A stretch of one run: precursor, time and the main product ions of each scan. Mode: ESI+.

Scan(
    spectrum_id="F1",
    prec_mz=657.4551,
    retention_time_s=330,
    peakList=[(657.454,1.00),(655.416,0.13),(655.916,0.07),(655.500,0.04),(654.442,0.03),(337.098,0.02),(113.128,0.02),(653.482,0.02),(654.501,0.01),(654.530,0.01),(397.196,0.01),(186.114,0.01),(203.111,0.01),(654.051,0.01)]
)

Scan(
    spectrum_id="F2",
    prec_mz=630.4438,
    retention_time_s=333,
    peakList=[(117.087,1.00),(627.448,0.71),(186.119,0.70),(215.146,0.63),(627.408,0.58),(628.449,0.45),(175.130,0.44),(627.903,0.41),(244.163,0.41),(447.292,0.40),(157.099,0.36),(628.400,0.35),(390.255,0.33),(233.171,0.31)]
)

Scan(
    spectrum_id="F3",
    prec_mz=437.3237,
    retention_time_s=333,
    peakList=[(437.327,1.00),(423.363,0.12),(435.307,0.12),(421.355,0.10),(420.358,0.09),(311.274,0.08),(417.345,0.07),(185.124,0.07),(313.246,0.07),(285.222,0.06),(401.352,0.06),(435.238,0.05),(247.210,0.05),(339.341,0.05)]
)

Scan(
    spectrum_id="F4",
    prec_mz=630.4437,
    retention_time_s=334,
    peakList=[(215.146,1.00),(627.440,0.97),(186.121,0.69),(273.186,0.58),(117.088,0.56),(233.173,0.54),(628.402,0.53),(175.129,0.49),(244.167,0.49),(505.341,0.48),(81.026,0.44),(628.480,0.44),(621.411,0.31),(173.120,0.28)]
)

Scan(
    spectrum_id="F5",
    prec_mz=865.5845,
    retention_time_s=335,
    peakList=[(865.587,1.00),(863.581,0.12),(862.614,0.03),(862.530,0.02),(463.267,0.02),(747.519,0.02),(861.417,0.02),(861.556,0.02),(337.109,0.01),(397.280,0.01),(483.376,0.01),(548.364,0.01),(766.515,0.01),(551.358,0.01)]
)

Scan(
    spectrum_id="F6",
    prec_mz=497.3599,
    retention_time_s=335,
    peakList=[(497.363,1.00),(381.275,0.74),(382.282,0.35),(439.319,0.33),(495.347,0.29),(423.285,0.09),(147.121,0.06),(295.226,0.05),(440.313,0.05),(355.258,0.05),(494.322,0.04),(495.431,0.04),(337.109,0.04),(189.971,0.04)]
)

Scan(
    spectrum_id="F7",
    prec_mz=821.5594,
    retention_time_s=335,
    peakList=[(821.562,1.00),(819.549,0.09),(819.579,0.08),(818.593,0.03),(817.556,0.03),(365.136,0.03),(817.624,0.02),(582.330,0.01),(818.496,0.01),(461.247,0.01),(216.073,0.01),(817.497,0.01),(163.071,0.01),(417.197,0.01)]
)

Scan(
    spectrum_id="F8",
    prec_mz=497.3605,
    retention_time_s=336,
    peakList=[(497.359,1.00),(381.277,0.94),(495.352,0.39),(439.320,0.33),(188.125,0.32),(382.279,0.21),(481.388,0.12),(189.110,0.09),(206.147,0.08),(383.291,0.08),(395.294,0.07),(440.329,0.07),(440.300,0.07),(221.117,0.06)]
)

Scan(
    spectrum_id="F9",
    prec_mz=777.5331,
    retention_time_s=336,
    peakList=[(777.534,1.00),(775.523,0.17),(337.107,0.10),(774.547,0.04),(774.492,0.03),(465.332,0.03),(775.470,0.03),(773.526,0.03),(283.262,0.02),(338.106,0.02),(525.351,0.02),(365.146,0.02),(284.273,0.02),(471.388,0.02)]
)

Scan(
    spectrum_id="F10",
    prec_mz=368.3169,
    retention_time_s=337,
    peakList=[(368.319,1.00),(366.142,0.94),(326.304,0.36),(324.327,0.09),(327.309,0.07),(183.064,0.05),(109.099,0.05),(193.153,0.05),(140.114,0.05),(171.973,0.05),(124.123,0.05),(165.120,0.04),(280.261,0.04),(281.071,0.04)]
)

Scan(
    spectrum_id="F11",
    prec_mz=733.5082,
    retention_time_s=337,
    peakList=[(733.508,1.00),(731.496,0.16),(729.509,0.05),(730.482,0.04),(337.105,0.03),(365.146,0.02),(421.353,0.02),(411.361,0.02),(349.162,0.02),(731.617,0.02),(435.324,0.02),(380.743,0.02),(291.187,0.02),(172.100,0.01)]
)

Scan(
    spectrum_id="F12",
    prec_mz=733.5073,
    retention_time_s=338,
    peakList=[(733.505,1.00),(731.520,0.19),(337.104,0.05),(729.530,0.03),(730.487,0.03),(730.545,0.03),(569.509,0.02),(730.430,0.02),(261.116,0.02),(421.236,0.02),(730.791,0.02),(568.496,0.01),(376.695,0.01),(497.355,0.01)]
)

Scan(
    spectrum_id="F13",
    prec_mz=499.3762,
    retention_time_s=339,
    peakList=[(499.376,1.00),(497.358,0.11),(496.347,0.03),(381.274,0.02),(439.321,0.02),(382.286,0.01),(440.330,0.01),(188.130,0.01),(421.303,0.01),(479.356,0.01),(301.179,0.01),(102.061,0.01),(163.071,0.01),(208.106,0.01)]
)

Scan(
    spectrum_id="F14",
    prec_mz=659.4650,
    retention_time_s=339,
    peakList=[(657.475,1.00),(186.121,0.96),(215.144,0.80),(117.085,0.68),(659.460,0.50),(656.454,0.39),(175.130,0.34),(371.246,0.32),(621.415,0.31),(157.103,0.31),(563.382,0.31),(389.269,0.28),(447.293,0.27),(244.170,0.27)]
)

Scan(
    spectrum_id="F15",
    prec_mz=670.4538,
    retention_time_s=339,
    peakList=[(670.453,1.00),(667.461,0.23),(667.784,0.13),(668.457,0.12),(667.508,0.09),(668.132,0.09),(668.509,0.07),(283.265,0.05),(186.119,0.05),(215.014,0.05),(668.393,0.05),(284.269,0.04),(667.111,0.04),(667.888,0.04)]
)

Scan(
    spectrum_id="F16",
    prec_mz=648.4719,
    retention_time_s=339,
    peakList=[(337.106,1.00),(233.174,0.16),(338.108,0.15),(117.088,0.13),(175.133,0.13),(108.083,0.13),(166.125,0.07),(137.106,0.07),(645.472,0.06),(425.310,0.04),(204.150,0.04),(291.223,0.03),(234.178,0.03),(367.271,0.03)]
)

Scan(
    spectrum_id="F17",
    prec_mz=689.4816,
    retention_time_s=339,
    peakList=[(689.482,1.00),(687.494,0.43),(686.484,0.15),(686.542,0.06),(479.254,0.06),(195.114,0.05),(576.407,0.04),(85.085,0.04),(580.302,0.04),(125.056,0.04),(175.141,0.04),(360.256,0.04),(233.108,0.04),(349.271,0.04)]
)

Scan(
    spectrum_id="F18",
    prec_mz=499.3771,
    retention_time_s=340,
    peakList=[(499.376,1.00),(497.363,0.24),(381.276,0.17),(439.321,0.06),(496.338,0.04),(440.334,0.03),(496.392,0.03),(383.290,0.02),(423.287,0.02),(382.273,0.02),(395.299,0.02),(171.010,0.02),(424.283,0.02),(219.097,0.02)]
)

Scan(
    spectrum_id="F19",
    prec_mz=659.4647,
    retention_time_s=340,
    peakList=[(657.494,1.00),(186.123,0.64),(117.087,0.52),(215.144,0.50),(244.168,0.46),(157.101,0.46),(447.285,0.35),(175.128,0.34),(659.460,0.28),(505.329,0.26),(621.426,0.26),(101.090,0.22),(389.251,0.21),(273.188,0.20)]
)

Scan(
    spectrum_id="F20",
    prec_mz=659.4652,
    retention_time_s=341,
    peakList=[(657.487,1.00),(186.123,0.35),(215.144,0.34),(244.165,0.34),(117.087,0.33),(115.072,0.26),(157.100,0.26),(389.245,0.26),(447.291,0.24),(273.191,0.23),(656.448,0.21),(175.129,0.19),(99.078,0.17),(331.205,0.17)]
)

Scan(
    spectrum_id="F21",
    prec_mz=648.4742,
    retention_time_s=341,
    peakList=[(337.106,1.00),(117.087,0.21),(175.130,0.15),(233.175,0.14),(645.458,0.13),(166.124,0.12),(137.103,0.07),(646.467,0.07),(108.082,0.07),(338.104,0.05),(204.156,0.05),(115.071,0.05),(146.114,0.03),(157.118,0.03)]
)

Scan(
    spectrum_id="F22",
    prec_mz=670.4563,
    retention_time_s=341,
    peakList=[(670.455,1.00),(667.784,0.23),(667.458,0.22),(667.506,0.16),(668.121,0.14),(668.457,0.07),(365.139,0.06),(668.502,0.06),(667.394,0.04),(366.140,0.04),(215.143,0.04),(640.920,0.03),(581.852,0.03),(217.098,0.03)]
)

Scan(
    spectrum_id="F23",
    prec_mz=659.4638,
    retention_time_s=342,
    peakList=[(657.486,1.00),(186.123,0.41),(215.142,0.39),(175.131,0.37),(244.167,0.25),(273.182,0.21),(185.115,0.20),(157.097,0.19),(503.317,0.18),(505.331,0.17),(563.369,0.17),(233.171,0.15),(157.116,0.14),(115.072,0.13)]
)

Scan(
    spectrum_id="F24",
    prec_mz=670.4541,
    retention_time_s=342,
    peakList=[(670.456,1.00),(667.454,0.35),(667.785,0.32),(667.507,0.19),(668.118,0.16),(668.478,0.14),(668.516,0.14),(667.375,0.08),(133.084,0.06),(325.194,0.05),(366.145,0.04),(177.117,0.04),(117.085,0.03),(365.142,0.03)]
)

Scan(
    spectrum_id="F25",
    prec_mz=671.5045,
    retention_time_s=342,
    peakList=[(671.506,1.00),(669.450,0.70),(669.947,0.41),(668.122,0.15),(667.786,0.11),(668.473,0.10),(668.517,0.08),(233.177,0.04),(367.137,0.04),(668.947,0.03),(325.202,0.03),(327.273,0.03),(137.128,0.03),(668.779,0.03)]
)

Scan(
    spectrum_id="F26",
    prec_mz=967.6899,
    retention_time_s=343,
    peakList=[(967.690,1.00),(965.676,0.05),(175.134,0.05),(117.087,0.04),(233.176,0.04),(166.130,0.03),(291.217,0.03),(964.732,0.03),(99.078,0.02),(963.750,0.02),(101.091,0.02),(507.358,0.02),(137.102,0.02),(159.133,0.02)]
)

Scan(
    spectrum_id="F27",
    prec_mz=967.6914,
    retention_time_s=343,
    peakList=[(967.688,1.00),(291.216,0.03),(117.084,0.03),(963.733,0.03),(233.171,0.03),(175.132,0.02),(965.671,0.02),(416.303,0.01),(459.334,0.01),(101.094,0.01),(217.177,0.01),(963.644,0.01),(157.118,0.01),(533.378,0.01)]
)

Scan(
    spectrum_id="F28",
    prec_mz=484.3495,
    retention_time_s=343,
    peakList=[(481.364,1.00),(482.362,0.79),(355.247,0.24),(173.153,0.20),(115.111,0.19),(231.199,0.17),(484.343,0.17),(482.420,0.17),(185.135,0.15),(117.086,0.12),(169.051,0.11),(203.178,0.10),(465.353,0.09),(163.076,0.09)]
)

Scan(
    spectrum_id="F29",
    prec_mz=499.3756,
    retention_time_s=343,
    peakList=[(499.374,1.00),(459.322,0.14),(497.361,0.07),(460.325,0.04),(496.347,0.03),(497.312,0.02),(89.059,0.01),(497.270,0.01),(495.346,0.01),(461.322,0.01),(261.104,0.01),(95.085,0.01),(496.823,0.01),(204.156,0.01)]
)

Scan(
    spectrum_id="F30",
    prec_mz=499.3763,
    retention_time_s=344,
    peakList=[(499.375,1.00),(459.324,0.30),(497.371,0.13),(460.329,0.08),(461.328,0.04),(261.107,0.03),(495.833,0.02),(497.279,0.02),(496.343,0.02),(478.329,0.02),(497.240,0.01),(189.174,0.01),(497.319,0.01),(79.050,0.01)]
)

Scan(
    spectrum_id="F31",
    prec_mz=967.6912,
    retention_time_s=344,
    peakList=[(967.690,1.00),(963.656,0.04),(965.671,0.04),(101.093,0.04),(115.073,0.04),(233.171,0.04),(459.329,0.03),(507.379,0.03),(481.363,0.03),(513.370,0.02),(964.578,0.02),(87.041,0.02),(459.376,0.02),(166.124,0.02)]
)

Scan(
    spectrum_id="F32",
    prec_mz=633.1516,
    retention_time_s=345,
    peakList=[(633.147,1.00),(630.458,0.64),(631.448,0.55),(117.088,0.38),(175.132,0.27),(629.438,0.24),(298.090,0.20),(631.397,0.20),(629.473,0.20),(108.089,0.14),(137.104,0.14),(427.368,0.14),(233.177,0.13),(177.124,0.12)]
)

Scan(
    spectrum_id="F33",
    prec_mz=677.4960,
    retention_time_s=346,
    peakList=[(365.135,1.00),(337.104,0.39),(366.139,0.23),(117.088,0.15),(175.131,0.12),(675.509,0.12),(204.152,0.12),(677.497,0.08),(291.218,0.07),(233.172,0.06),(675.462,0.06),(108.086,0.06),(674.485,0.06),(137.105,0.05)]
)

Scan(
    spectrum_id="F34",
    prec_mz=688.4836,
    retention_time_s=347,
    peakList=[(186.123,1.00),(117.087,0.90),(215.145,0.83),(686.455,0.47),(685.480,0.44),(244.161,0.43),(685.445,0.43),(505.331,0.42),(563.380,0.41),(81.024,0.32),(175.131,0.30),(157.103,0.28),(115.073,0.26),(389.254,0.26)]
)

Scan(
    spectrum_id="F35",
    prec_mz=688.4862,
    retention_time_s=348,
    peakList=[(686.456,1.00),(215.143,0.92),(186.121,0.84),(686.953,0.67),(685.468,0.41),(117.087,0.40),(273.186,0.38),(175.131,0.37),(244.164,0.32),(505.336,0.27),(447.294,0.27),(389.253,0.23),(157.102,0.22),(302.206,0.22)]
)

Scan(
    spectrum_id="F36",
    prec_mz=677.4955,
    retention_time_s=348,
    peakList=[(365.137,1.00),(337.105,0.62),(117.087,0.34),(233.174,0.31),(137.105,0.31),(366.140,0.30),(175.130,0.26),(108.081,0.23),(204.152,0.15),(262.196,0.14),(157.121,0.12),(338.110,0.11),(291.219,0.10),(675.495,0.09)]
)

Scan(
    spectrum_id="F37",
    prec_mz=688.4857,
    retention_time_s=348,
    peakList=[(686.451,1.00),(186.121,0.78),(215.144,0.71),(686.953,0.64),(244.164,0.40),(302.209,0.32),(185.114,0.27),(233.175,0.26),(175.131,0.26),(115.070,0.24),(273.187,0.24),(685.474,0.23),(505.334,0.22),(117.088,0.20)]
)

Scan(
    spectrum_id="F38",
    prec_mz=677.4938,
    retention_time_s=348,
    peakList=[(365.136,1.00),(175.130,0.44),(337.104,0.44),(117.087,0.35),(366.142,0.24),(233.172,0.24),(108.082,0.20),(137.104,0.20),(166.127,0.14),(204.153,0.11),(291.217,0.09),(262.195,0.08),(338.108,0.06),(87.040,0.06)]
)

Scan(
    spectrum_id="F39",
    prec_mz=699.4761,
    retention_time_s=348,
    peakList=[(699.477,1.00),(697.484,0.04),(157.105,0.03),(186.121,0.03),(337.103,0.03),(696.495,0.02),(696.537,0.02),(696.612,0.01),(697.555,0.01),(563.387,0.01),(695.494,0.01),(389.239,0.01),(252.132,0.01),(680.644,0.01)]
)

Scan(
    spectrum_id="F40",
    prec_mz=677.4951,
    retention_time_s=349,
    peakList=[(365.137,1.00),(337.105,0.51),(175.134,0.31),(366.140,0.25),(233.173,0.24),(108.082,0.23),(117.088,0.15),(137.104,0.13),(166.125,0.11),(115.071,0.10),(101.092,0.08),(675.448,0.08),(204.152,0.08),(262.193,0.07)]
)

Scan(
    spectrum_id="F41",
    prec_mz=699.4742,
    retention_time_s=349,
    peakList=[(699.476,1.00),(697.489,0.06),(697.557,0.04),(79.059,0.03),(209.156,0.03),(696.443,0.03),(101.092,0.03),(133.082,0.03),(324.910,0.03),(563.374,0.03),(244.163,0.03),(696.509,0.02),(403.237,0.02),(423.357,0.02)]
)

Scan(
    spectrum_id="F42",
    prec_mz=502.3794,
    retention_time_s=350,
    peakList=[(499.380,1.00),(500.383,0.41),(175.135,0.30),(117.088,0.24),(115.108,0.17),(500.346,0.15),(233.175,0.14),(502.385,0.12),(173.151,0.11),(291.211,0.09),(419.318,0.09),(441.370,0.08),(116.110,0.08),(115.084,0.07)]
)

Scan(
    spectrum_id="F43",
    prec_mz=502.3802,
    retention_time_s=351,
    peakList=[(499.371,1.00),(117.087,0.75),(115.106,0.55),(500.385,0.48),(233.174,0.21),(480.361,0.12),(462.338,0.12),(479.364,0.12),(461.341,0.10),(109.100,0.10),(502.377,0.08),(115.070,0.08),(173.153,0.08),(227.196,0.08)]
)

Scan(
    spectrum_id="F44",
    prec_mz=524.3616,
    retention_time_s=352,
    peakList=[(524.359,1.00),(522.595,0.48),(522.409,0.10),(521.390,0.04),(327.209,0.04),(165.126,0.04),(81.025,0.04),(277.218,0.03),(409.343,0.03),(343.207,0.03),(195.063,0.03),(516.504,0.03),(235.085,0.03),(325.028,0.03)]
)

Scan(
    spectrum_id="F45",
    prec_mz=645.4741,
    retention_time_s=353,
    peakList=[(175.131,1.00),(117.088,0.81),(233.174,0.79),(643.473,0.50),(137.105,0.48),(108.080,0.46),(166.124,0.29),(157.119,0.27),(115.072,0.26),(645.465,0.25),(99.078,0.25),(87.040,0.22),(643.416,0.21),(337.106,0.18)]
)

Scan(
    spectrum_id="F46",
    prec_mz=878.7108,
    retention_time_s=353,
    peakList=[(439.359,1.00),(440.358,0.51),(875.614,0.21),(876.615,0.17),(874.601,0.17),(483.381,0.11),(445.367,0.10),(874.708,0.10),(481.377,0.10),(314.303,0.09),(441.366,0.09),(151.112,0.09),(508.384,0.09),(791.507,0.09)]
)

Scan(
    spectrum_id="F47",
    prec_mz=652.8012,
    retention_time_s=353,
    peakList=[(337.106,1.00),(108.081,0.14),(338.110,0.13),(175.132,0.09),(117.087,0.09),(137.105,0.08),(233.175,0.07),(447.295,0.06),(166.124,0.06),(195.147,0.05),(195.802,0.05),(186.121,0.05),(389.246,0.05),(505.336,0.05)]
)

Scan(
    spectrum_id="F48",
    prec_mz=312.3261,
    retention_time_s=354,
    peakList=[(312.325,1.00),(149.058,0.14),(295.160,0.02),(141.976,0.02),(173.969,0.02),(267.190,0.02),(295.186,0.02),(161.097,0.02),(235.247,0.02),(295.065,0.02),(236.103,0.02),(88.072,0.02),(177.126,0.02),(309.225,0.02)]
)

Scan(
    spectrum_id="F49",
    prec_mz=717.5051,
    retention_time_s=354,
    peakList=[(117.088,1.00),(186.123,0.78),(273.187,0.65),(715.494,0.62),(244.166,0.55),(157.101,0.55),(175.131,0.46),(447.295,0.45),(715.537,0.45),(233.177,0.41),(389.245,0.38),(81.026,0.38),(621.424,0.29),(215.143,0.24)]
)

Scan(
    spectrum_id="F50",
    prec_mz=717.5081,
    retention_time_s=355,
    peakList=[(215.143,1.00),(186.121,0.80),(244.167,0.68),(715.529,0.67),(447.289,0.56),(117.088,0.55),(563.375,0.54),(389.259,0.52),(233.173,0.50),(175.129,0.46),(273.188,0.41),(302.217,0.40),(157.101,0.40),(505.339,0.38)]
)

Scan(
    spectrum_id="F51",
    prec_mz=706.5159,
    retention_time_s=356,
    peakList=[(365.135,1.00),(233.175,0.58),(117.087,0.57),(108.083,0.47),(137.103,0.39),(175.133,0.38),(703.467,0.33),(262.197,0.26),(204.151,0.26),(291.216,0.25),(366.140,0.16),(309.228,0.15),(87.038,0.13),(704.496,0.13)]
)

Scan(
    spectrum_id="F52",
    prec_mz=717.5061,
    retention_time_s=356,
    peakList=[(186.123,1.00),(117.087,0.72),(175.131,0.66),(215.143,0.66),(244.165,0.64),(273.187,0.58),(157.098,0.55),(447.297,0.41),(505.334,0.40),(389.250,0.34),(233.175,0.34),(679.450,0.33),(115.072,0.29),(715.530,0.29)]
)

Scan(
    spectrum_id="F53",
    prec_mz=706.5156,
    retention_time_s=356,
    peakList=[(365.137,1.00),(175.131,0.62),(233.174,0.53),(137.103,0.45),(108.082,0.40),(117.087,0.35),(166.126,0.28),(366.138,0.27),(157.118,0.27),(115.070,0.24),(262.197,0.23),(291.222,0.19),(204.156,0.18),(702.958,0.17)]
)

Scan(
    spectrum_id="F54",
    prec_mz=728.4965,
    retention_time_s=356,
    peakList=[(728.496,1.00),(337.106,0.06),(724.969,0.04),(726.511,0.04),(725.553,0.03),(726.019,0.02),(415.358,0.02),(725.507,0.02),(175.135,0.02),(365.135,0.02),(215.141,0.02),(331.223,0.02),(725.426,0.02),(505.332,0.02)]
)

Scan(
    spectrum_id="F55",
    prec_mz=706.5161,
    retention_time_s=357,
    peakList=[(175.132,1.00),(233.174,0.91),(365.137,0.91),(117.087,0.75),(137.105,0.45),(166.125,0.44),(262.196,0.39),(115.070,0.36),(291.215,0.36),(195.150,0.32),(99.076,0.31),(204.154,0.31),(108.082,0.22),(157.121,0.20)]
)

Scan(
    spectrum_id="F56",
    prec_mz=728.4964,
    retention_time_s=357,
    peakList=[(728.497,1.00),(726.541,0.06),(725.545,0.05),(724.980,0.04),(725.497,0.04),(726.014,0.04),(621.411,0.03),(215.142,0.03),(175.133,0.03),(157.123,0.02),(337.118,0.02),(302.209,0.02),(724.509,0.02),(679.471,0.02)]
)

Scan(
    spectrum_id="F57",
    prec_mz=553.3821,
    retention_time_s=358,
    peakList=[(553.381,1.00),(550.629,0.93),(551.632,0.36),(471.363,0.04),(298.353,0.03),(551.431,0.02),(173.154,0.02)]
)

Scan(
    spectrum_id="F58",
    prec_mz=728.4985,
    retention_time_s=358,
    peakList=[(728.497,1.00),(725.549,0.06),(726.502,0.05),(726.014,0.03),(101.095,0.03),(186.126,0.03),(726.981,0.03),(337.114,0.03),(215.143,0.03),(166.132,0.02),(724.853,0.02),(725.502,0.02),(244.163,0.02),(447.274,0.02)]
)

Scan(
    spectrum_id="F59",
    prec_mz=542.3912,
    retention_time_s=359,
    peakList=[(173.151,1.00),(185.133,0.60),(81.026,0.47),(117.087,0.46),(231.195,0.33),(115.107,0.31),(175.130,0.15),(289.238,0.13),(539.414,0.13),(243.176,0.13),(283.276,0.13),(461.276,0.12),(311.217,0.12),(282.294,0.12)]
)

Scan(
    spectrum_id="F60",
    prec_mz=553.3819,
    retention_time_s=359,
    peakList=[(553.381,1.00),(550.630,0.65),(551.634,0.32),(471.367,0.05),(551.452,0.03),(551.380,0.03),(298.344,0.02),(550.434,0.02),(157.121,0.01)]
)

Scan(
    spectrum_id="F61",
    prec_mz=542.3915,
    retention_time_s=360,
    peakList=[(115.110,1.00),(173.151,0.76),(185.134,0.63),(81.026,0.60),(214.155,0.53),(231.194,0.45),(117.087,0.38),(539.423,0.36),(243.176,0.28),(540.439,0.28),(487.326,0.25),(175.135,0.23),(233.174,0.22),(283.284,0.21)]
)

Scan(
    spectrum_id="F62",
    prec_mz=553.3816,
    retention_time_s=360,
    peakList=[(550.630,1.00),(553.382,0.81),(551.634,0.39),(471.371,0.11),(472.369,0.05),(551.423,0.04),(551.388,0.03),(298.351,0.03),(550.419,0.03),(185.136,0.03),(214.154,0.03),(311.273,0.02)]
)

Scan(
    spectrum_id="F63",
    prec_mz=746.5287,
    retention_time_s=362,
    peakList=[(186.122,1.00),(244.164,0.97),(215.145,0.82),(175.133,0.73),(447.289,0.55),(743.557,0.52),(273.186,0.40),(117.086,0.39),(157.101,0.32),(157.121,0.30),(389.261,0.29),(81.026,0.28),(291.215,0.28),(101.092,0.28)]
)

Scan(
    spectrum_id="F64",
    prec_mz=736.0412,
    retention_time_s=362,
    peakList=[(175.132,1.00),(117.087,0.84),(233.174,0.68),(108.082,0.57),(137.103,0.50),(262.194,0.40),(99.074,0.31),(291.219,0.30),(87.040,0.28),(733.513,0.28),(733.552,0.27),(173.116,0.26),(195.149,0.21),(204.152,0.21)]
)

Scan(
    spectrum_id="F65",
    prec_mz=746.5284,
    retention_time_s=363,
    peakList=[(215.143,1.00),(186.124,0.84),(273.186,0.82),(244.164,0.81),(389.251,0.65),(175.133,0.62),(117.087,0.60),(302.207,0.58),(99.076,0.50),(447.302,0.44),(302.708,0.38),(157.101,0.36),(563.381,0.34),(81.026,0.34)]
)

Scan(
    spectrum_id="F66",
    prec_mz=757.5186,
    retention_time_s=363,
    peakList=[(757.518,1.00),(755.605,0.06),(755.553,0.05),(755.032,0.03),(117.087,0.03),(389.252,0.03),(273.194,0.02),(337.107,0.02),(563.372,0.02),(108.081,0.02),(183.142,0.02),(244.172,0.02),(754.480,0.02),(137.104,0.02)]
)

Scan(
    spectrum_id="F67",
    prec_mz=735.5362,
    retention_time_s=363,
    peakList=[(175.132,1.00),(233.174,0.88),(117.086,0.78),(137.103,0.71),(291.223,0.53),(166.125,0.44),(204.152,0.44),(108.083,0.42),(115.072,0.42),(99.077,0.24),(735.529,0.24),(541.395,0.21),(101.092,0.20),(87.037,0.19)]
)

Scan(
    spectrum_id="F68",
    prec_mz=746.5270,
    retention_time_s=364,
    peakList=[(186.122,1.00),(244.165,0.94),(215.145,0.93),(273.187,0.87),(175.131,0.59),(117.088,0.57),(302.208,0.44),(505.334,0.38),(99.078,0.37),(447.295,0.36),(563.373,0.35),(389.255,0.32),(233.175,0.29),(331.228,0.27)]
)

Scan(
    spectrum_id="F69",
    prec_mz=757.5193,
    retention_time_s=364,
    peakList=[(757.519,1.00),(755.601,0.05),(755.037,0.05),(755.566,0.04),(175.133,0.02),(337.111,0.02),(360.246,0.02),(101.091,0.02),(447.299,0.02),(233.175,0.02),(505.339,0.02),(621.418,0.02),(117.090,0.01),(445.247,0.01)]
)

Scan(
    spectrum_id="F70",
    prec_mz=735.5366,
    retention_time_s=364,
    peakList=[(175.130,1.00),(233.172,0.79),(108.082,0.66),(137.103,0.61),(117.088,0.55),(262.196,0.44),(291.216,0.36),(204.151,0.36),(166.126,0.32),(99.076,0.30),(115.071,0.29),(157.119,0.21),(425.306,0.20),(320.245,0.13)]
)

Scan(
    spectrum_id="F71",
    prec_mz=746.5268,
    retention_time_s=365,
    peakList=[(273.186,1.00),(186.123,0.88),(215.146,0.75),(244.169,0.69),(117.088,0.65),(447.291,0.65),(175.133,0.54),(302.209,0.48),(505.336,0.41),(389.255,0.40),(621.417,0.40),(157.101,0.36),(302.711,0.33),(679.456,0.33)]
)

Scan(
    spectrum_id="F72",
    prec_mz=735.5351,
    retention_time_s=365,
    peakList=[(175.132,1.00),(233.173,0.91),(137.104,0.77),(117.088,0.61),(108.081,0.60),(262.195,0.45),(204.152,0.43),(166.128,0.37),(115.071,0.36),(157.118,0.36),(195.147,0.33),(291.215,0.33),(367.269,0.27),(425.312,0.23)]
)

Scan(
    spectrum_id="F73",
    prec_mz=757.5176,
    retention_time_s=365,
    peakList=[(757.517,1.00),(755.596,0.06),(755.559,0.05),(175.133,0.04),(755.042,0.03),(166.127,0.02),(117.086,0.02),(233.176,0.02),(186.118,0.02),(331.227,0.02),(273.183,0.02),(244.163,0.01),(337.106,0.01),(445.231,0.01)]
)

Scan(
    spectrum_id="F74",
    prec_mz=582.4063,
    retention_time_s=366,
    peakList=[(582.402,1.00),(558.020,0.08),(267.163,0.04),(580.435,0.04),(301.211,0.03),(135.114,0.03),(331.216,0.03),(117.089,0.03),(214.154,0.03),(181.153,0.02),(255.238,0.02),(466.300,0.02),(528.482,0.02),(233.148,0.02)]
)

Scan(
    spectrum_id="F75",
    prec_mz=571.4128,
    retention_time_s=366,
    peakList=[(173.152,1.00),(115.109,0.83),(214.155,0.67),(569.442,0.58),(117.090,0.40),(185.129,0.38),(493.417,0.19),(272.202,0.19),(175.131,0.17),(81.026,0.16),(243.177,0.16),(571.416,0.15),(337.115,0.13),(89.053,0.13)]
)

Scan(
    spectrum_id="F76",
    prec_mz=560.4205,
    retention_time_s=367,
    peakList=[(117.087,1.00),(175.129,0.38),(173.152,0.36),(115.109,0.28),(233.171,0.26),(99.075,0.18),(291.232,0.13),(101.090,0.12),(176.136,0.10),(523.388,0.09),(310.674,0.07),(137.113,0.06),(408.149,0.06),(557.430,0.06)]
)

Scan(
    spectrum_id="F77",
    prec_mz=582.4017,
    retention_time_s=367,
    peakList=[(582.404,1.00),(579.413,0.02),(173.150,0.02),(214.151,0.02),(580.400,0.02),(579.660,0.02),(580.450,0.02),(461.097,0.01),(81.025,0.01),(579.946,0.01),(189.173,0.01),(246.909,0.01),(505.302,0.01),(579.583,0.01)]
)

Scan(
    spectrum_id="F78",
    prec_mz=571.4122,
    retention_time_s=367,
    peakList=[(173.150,1.00),(115.107,0.72),(185.132,0.67),(214.153,0.58),(81.026,0.53),(231.195,0.40),(117.088,0.34),(569.438,0.34),(243.178,0.34),(493.411,0.22),(101.092,0.20),(371.244,0.20),(289.236,0.16),(174.152,0.14)]
)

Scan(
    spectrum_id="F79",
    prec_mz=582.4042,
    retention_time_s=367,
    peakList=[(582.404,1.00),(580.431,0.03),(579.418,0.02),(558.018,0.02),(115.105,0.01),(579.343,0.01),(580.401,0.01),(243.178,0.01),(578.672,0.01),(214.153,0.01),(414.343,0.01),(116.112,0.01),(485.386,0.01),(183.108,0.01)]
)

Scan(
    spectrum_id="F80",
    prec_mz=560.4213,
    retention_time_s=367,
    peakList=[(117.087,1.00),(115.108,0.54),(175.131,0.38),(233.174,0.33),(173.152,0.22),(231.191,0.11),(291.217,0.11),(101.095,0.08),(116.112,0.08),(204.155,0.07),(216.176,0.06),(557.379,0.06),(174.156,0.06),(292.222,0.06)]
)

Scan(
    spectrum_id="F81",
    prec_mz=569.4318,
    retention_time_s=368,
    peakList=[(173.152,1.00),(115.109,0.64),(185.134,0.57),(214.157,0.52),(117.086,0.50),(569.439,0.50),(81.027,0.39),(231.194,0.36),(427.306,0.18),(429.291,0.18),(243.176,0.17),(566.488,0.17),(175.133,0.13),(567.446,0.12)]
)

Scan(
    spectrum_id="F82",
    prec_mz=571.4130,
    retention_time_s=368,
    peakList=[(173.152,1.00),(185.132,0.88),(115.109,0.87),(214.155,0.74),(81.026,0.67),(569.440,0.66),(117.088,0.48),(231.195,0.41),(243.176,0.36),(429.286,0.29),(272.199,0.21),(175.133,0.20),(493.407,0.19),(233.174,0.18)]
)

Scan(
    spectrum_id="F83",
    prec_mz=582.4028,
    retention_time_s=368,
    peakList=[(582.402,1.00),(173.156,0.03),(561.510,0.02),(185.137,0.02),(115.105,0.02),(214.156,0.02),(579.932,0.01),(267.170,0.01),(309.308,0.01),(278.231,0.01),(579.476,0.01),(81.026,0.01),(562.516,0.01),(559.026,0.01)]
)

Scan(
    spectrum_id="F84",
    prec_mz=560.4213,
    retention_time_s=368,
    peakList=[(117.087,1.00),(175.133,0.92),(233.172,0.66),(115.106,0.61),(173.154,0.53),(291.212,0.12),(118.091,0.11),(173.117,0.11),(483.351,0.11),(115.074,0.11),(231.205,0.10),(84.049,0.10),(182.058,0.10),(146.109,0.09)]
)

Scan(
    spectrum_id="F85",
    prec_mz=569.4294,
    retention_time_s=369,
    peakList=[(173.153,1.00),(81.027,0.79),(115.108,0.68),(214.153,0.56),(185.132,0.45),(243.174,0.24),(272.193,0.19),(117.086,0.19),(231.194,0.18),(311.225,0.16),(174.160,0.14),(429.274,0.14),(566.481,0.13),(567.396,0.12)]
)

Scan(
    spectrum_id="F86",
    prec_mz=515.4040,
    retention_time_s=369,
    peakList=[(515.402,1.00),(489.812,0.14),(173.079,0.09),(512.418,0.09),(245.140,0.06),(507.825,0.06),(513.382,0.06),(513.351,0.06),(181.118,0.05),(293.136,0.05),(512.257,0.05),(291.113,0.05),(471.386,0.05),(428.989,0.05)]
)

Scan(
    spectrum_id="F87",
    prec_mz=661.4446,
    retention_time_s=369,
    peakList=[(661.448,1.00),(175.129,0.18),(659.463,0.17),(495.264,0.16),(607.385,0.15),(409.775,0.15),(108.091,0.13),(117.089,0.13),(157.116,0.13),(233.173,0.12),(342.217,0.12),(365.130,0.10),(446.382,0.10),(658.479,0.10)]
)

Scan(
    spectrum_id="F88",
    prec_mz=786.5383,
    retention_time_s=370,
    peakList=[(786.538,1.00),(783.874,0.49),(784.207,0.38),(783.535,0.36),(365.136,0.22),(783.618,0.15),(366.136,0.14),(784.537,0.14),(784.595,0.13),(273.182,0.06),(784.880,0.06),(244.166,0.05),(117.090,0.05),(367.134,0.04)]
)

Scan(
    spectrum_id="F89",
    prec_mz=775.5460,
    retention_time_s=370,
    peakList=[(186.123,1.00),(244.166,0.58),(117.087,0.57),(157.122,0.56),(273.189,0.48),(337.102,0.45),(99.077,0.44),(175.129,0.38),(496.327,0.36),(331.229,0.33),(389.243,0.31),(772.586,0.30),(215.143,0.28),(583.390,0.28)]
)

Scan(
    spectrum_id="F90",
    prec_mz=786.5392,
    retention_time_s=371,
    peakList=[(786.538,1.00),(783.534,0.38),(783.872,0.37),(784.205,0.20),(784.540,0.15),(365.135,0.12),(783.600,0.10),(784.590,0.08),(784.868,0.08),(784.058,0.04),(196.153,0.03),(445.224,0.03),(782.551,0.03),(233.174,0.03)]
)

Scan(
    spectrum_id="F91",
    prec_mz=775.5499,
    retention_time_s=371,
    peakList=[(215.146,1.00),(186.122,0.82),(117.086,0.70),(244.165,0.69),(447.297,0.62),(302.205,0.57),(337.106,0.50),(157.102,0.47),(389.249,0.47),(101.092,0.46),(679.463,0.45),(81.026,0.41),(563.380,0.41),(273.183,0.38)]
)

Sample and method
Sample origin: Homo sapiens
MS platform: maXis
This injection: clinical group: healthy; material: skin
Project: DrugMetabolism
Keywords: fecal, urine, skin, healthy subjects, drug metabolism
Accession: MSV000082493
